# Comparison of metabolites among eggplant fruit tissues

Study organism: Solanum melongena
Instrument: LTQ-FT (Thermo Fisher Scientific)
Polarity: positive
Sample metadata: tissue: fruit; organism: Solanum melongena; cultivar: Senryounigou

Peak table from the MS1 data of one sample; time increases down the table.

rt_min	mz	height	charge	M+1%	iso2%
6.25	381.059	9.2e2	-	-	-
6.28	864.320	2.3e3	-	-	-
6.28	522.212	1.7e3	-	-	-
6.28	391.284	1.7e3	-	-	-
6.28	204.087	1.3e3	-	-	-
6.32	543.132	1.9e3	-	-	-
6.35	219.026	1.5e3	-	-	-
6.39	376.028	1.7e3	-	-	-
6.43	489.193	3.2e3	-	-	-
6.43	360.144	2.2e3	-	-	-
6.43	360.138	1.6e3	-	-	-
6.43	379.038	1.4e3	-	-	-
6.43	190.537	9.3e2	-	-	-
6.47	360.141	3.1e3	-	-	-
6.47	702.285	3.0e3	1	27	-
6.47	446.187	2.7e3	-	-	-
6.47	343.124	2.6e3	-	-	-
6.47	702.300	2.3e3	-	-	-
6.47	360.132	2.1e3	-	-	-
6.47	723.234	2.0e3	-	-	-
6.47	351.125	1.3e3	-	-	-
6.47	360.164	1.2e3	-	-	-
6.47	381.064	1.2e3	-	-	-
6.47	1118.780	9.4e2	-	-	-
6.47	190.539	9.4e2	-	-	-
6.50	360.155	3.3e3	-	-	-
6.50	702.233	2.9e3	1	35	-
6.50	360.159	2.5e3	-	-	-
6.50	1102.787	1.2e3	-	-	-
6.50	1104.710	1.1e3	-	-	-
6.50	381.059	1.1e3	-	-	-
6.50	1102.581	8.0e2	-	-	-
6.54	382.083	2.7e3	-	-	-
6.54	381.090	2.5e3	-	-	-
6.54	723.218	2.5e3	-	-	-
6.54	376.019	9.9e2	-	-	-
6.54	380.042	7.4e2	-	-	-
6.58	723.161	1.6e3	-	-	-
6.58	304.634	1.2e3	-	-	-
6.58	376.048	1.0e3	-	-	-
6.58	377.040	8.3e2	-	-	-
6.58	376.032	7.4e2	-	-	-
6.62	379.039	1.4e3	-	-	-
6.62	610.295	7.6e2	-	-	-
6.66	810.828	6.8e2	-	-	-
6.71	391.286	1.5e3	-	-	-
6.76	304.640	8.2e2	-	-	-
6.76	1102.538	6.5e2	-	-	-
6.80	324.206	8.7e2	-	-	-
6.80	380.023	6.4e2	-	-	-
6.85	810.441	1.8e3	1	30	-
6.85	235.177	9.6e2	-	-	-
6.85	380.038	8.5e2	-	-	-
6.85	235.173	7.8e2	-	-	-
6.98	377.042	1.4e3	-	-	-
7.01	378.040	2.4e3	-	-	-
7.01	391.284	1.6e3	-	-	-
7.14	376.019	9.0e2	-	-	-
7.19	1139.614	1.2e3	1	84	-
7.19	1102.618	1.2e3	-	-	-
7.19	1139.703	1.2e3	1	92	56
7.19	235.176	8.9e2	-	-	-
7.19	609.215	5.3e2	-	-	-
7.24	378.045	1.0e3	-	-	-
7.24	304.634	8.1e2	-	-	-
7.24	324.207	7.2e2	-	-	-
7.29	391.285	1.6e3	-	-	-
7.29	236.183	9.9e2	-	-	-
7.29	1140.747	6.3e2	-	-	-
7.29	1120.697	5.7e2	-	-	-
7.29	1102.822	4.4e2	-	-	-
7.29	1103.793	3.8e2	-	-	-
7.34	611.288	8.4e2	-	-	-
7.34	1142.664	7.2e2	-	-	-
7.38	304.640	1.1e3	-	-	-
7.38	376.019	1.1e3	1	34	-
7.38	1118.550	7.1e2	-	-	-
7.43	210.061	1.3e3	-	-	-
7.43	380.022	1.0e3	-	-	-
7.43	1101.576	1.0e3	-	-	-
7.43	360.150	8.4e2	-	-	-
7.43	230.986	5.5e2	-	-	-
7.43	1118.595	4.7e2	-	-	-
7.48	906.430	1.9e3	2	117	-
7.48	540.946	1.2e3	3	64	-
7.48	378.050	8.2e2	-	-	-
7.48	230.992	7.8e2	-	-	-
7.52	230.990	2.6e3	-	-	-
7.52	1101.746	1.8e3	1	82	-
7.52	378.016	1.4e3	-	-	-
7.52	1101.534	1.0e3	-	-	-
7.52	609.321	6.0e2	-	-	-
7.52	304.629	2.9e2	-	-	-
7.57	609.242	1.0e3	-	-	-
7.57	626.280	9.4e2	-	-	-
7.57	1119.780	9.0e2	-	-	-
7.57	377.043	8.4e2	-	-	-
7.57	235.173	8.2e2	-	-	-
7.57	1119.819	7.6e2	-	-	-
7.57	376.053	6.0e2	-	-	-
